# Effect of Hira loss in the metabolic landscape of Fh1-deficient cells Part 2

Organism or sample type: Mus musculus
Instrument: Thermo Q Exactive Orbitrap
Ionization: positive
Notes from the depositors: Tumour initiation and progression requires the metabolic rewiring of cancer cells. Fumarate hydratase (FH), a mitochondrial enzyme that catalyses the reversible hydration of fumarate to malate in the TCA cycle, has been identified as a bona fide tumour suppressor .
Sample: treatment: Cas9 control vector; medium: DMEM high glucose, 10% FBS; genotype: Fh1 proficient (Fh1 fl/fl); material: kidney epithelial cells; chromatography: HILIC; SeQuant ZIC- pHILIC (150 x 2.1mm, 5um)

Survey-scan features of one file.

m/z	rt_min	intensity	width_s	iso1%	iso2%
189.100	8.92	1.4e5	14	-	-
297.148	8.92	1.2e5	11	-	-
382.200	8.94	8.0e5	42	-	-
342.202	8.94	4.5e5	47	-	-
474.161	8.94	3.3e5	19	-	-
506.296	8.94	2.2e5	38	-	-
279.118	8.94	1.9e5	13	-	-
425.178	8.94	1.5e5	38	-	-
473.637	8.94	1.3e5	11	-	-
327.141	8.94	1.3e5	11	-	-
247.227	8.94	1.2e5	15	-	-
171.076	8.96	5.2e5	15	-	-
190.082	8.96	1.4e5	14	-	-
432.068	8.96	1.3e5	24	-	-
98.984	8.99	6.7e5	15	-	-
386.146	8.99	2.4e5	14	-	-
212.177	8.99	2.0e5	15	-	-
202.069	8.99	1.3e5	14	-	-
405.200	9.01	2.5e5	30	-	-
212.123	9.01	2.0e5	23	-	-
375.223	9.01	1.6e5	13	-	-
384.150	9.01	1.6e5	15	-	-
617.219	9.01	1.5e5	16	-	-
361.222	9.01	1.4e5	57	-	-
251.175	9.01	1.2e5	28	-	-
263.073	9.03	1.1e6	21	10	-
344.091	9.03	9.4e5	13	15	-
134.081	9.03	8.3e5	16	-	-
212.065	9.03	4.6e5	15	-	-
292.036	9.03	2.4e5	15	-	-
445.666	9.03	1.9e5	25	-	-
109.076	9.03	1.3e5	43	-	-
240.107	9.03	1.3e5	8	-	-
198.097	9.03	1.2e5	10	-	-
230.122	9.05	2.9e5	44	-	-
257.124	9.05	1.8e5	16	-	-
383.204	9.05	1.6e5	25	-	-
307.026	9.05	1.4e5	8	-	-
240.170	9.05	1.3e5	17	-	-
369.152	9.07	2.6e5	21	-	-
212.075	9.07	2.3e5	46	-	-
212.070	9.07	2.0e5	5	-	-
425.214	9.07	1.4e5	9	-	-
404.170	9.07	1.4e5	11	-	-
170.129	9.07	1.3e5	13	-	-
354.284	9.07	1.1e5	11	-	-
114.091	9.09	1.1e6	75	-	-
74.060	9.09	9.7e5	4	-	-
216.066	9.09	9.1e5	24	-	-
88.076	9.09	7.0e5	20	-	-
385.128	9.09	6.3e5	16	24	-
596.216	9.09	4.6e5	12	-	-
196.073	9.09	4.4e5	12	-	-
146.081	9.09	4.3e5	17	-	-
90.091	9.09	3.8e5	86	-	-
472.240	9.09	2.0e5	15	-	-
122.081	9.09	1.9e5	65	-	-
84.064	9.09	1.6e5	26	-	-
171.107	9.09	1.3e5	10	-	-
103.087	9.09	1.2e5	10	-	-
442.156	9.09	1.2e5	10	-	-
264.108	9.09	1.1e5	11	-	-
406.132	9.11	5.2e5	37	20	-
193.082	9.11	4.2e5	15	-	-
106.086	9.11	3.9e5	5	-	-
424.186	9.11	3.3e5	50	-	-
160.097	9.11	3.0e5	73	-	-
162.076	9.11	2.9e5	24	-	-
136.112	9.11	1.8e5	70	-	-
262.124	9.11	1.1e5	16	-	-
275.103	9.13	1.0e6	36	18	-
259.092	9.13	3.3e5	10	-	-
234.064	9.13	3.0e5	36	-	-
112.087	9.13	1.7e5	63	-	-
336.612	9.13	1.3e5	12	-	-
148.097	9.15	1.4e6	14	6	-
339.621	9.15	6.5e5	20	36	-
212.062	9.15	4.5e5	20	-	-
120.060	9.15	4.2e5	10	-	-
212.078	9.15	2.8e5	52	-	-
129.066	9.15	2.6e5	25	-	-
392.192	9.15	1.5e5	12	-	-
245.150	9.15	1.5e5	14	-	-
150.058	9.15	1.2e5	19	-	-
199.623	9.15	1.2e5	12	-	-
124.087	9.17	5.3e5	94	-	-
196.080	9.17	4.1e5	73	-	-
603.192	9.17	1.8e5	14	-	-
414.140	9.17	1.7e5	30	-	-
144.065	9.17	1.7e5	21	-	-
202.180	9.17	1.2e5	6	-	-
399.600	9.17	1.2e5	6	-	-
193.095	9.19	7.9e5	35	-	-
168.077	9.19	7.5e5	11	-	-
212.109	9.19	5.6e5	37	-	-
154.086	9.19	2.3e5	40	-	-
126.091	9.19	1.7e5	44	-	-
732.549	9.19	1.4e5	4	-	-
116.107	9.19	1.3e5	16	-	-
102.128	9.21	1.3e6	98	-	-
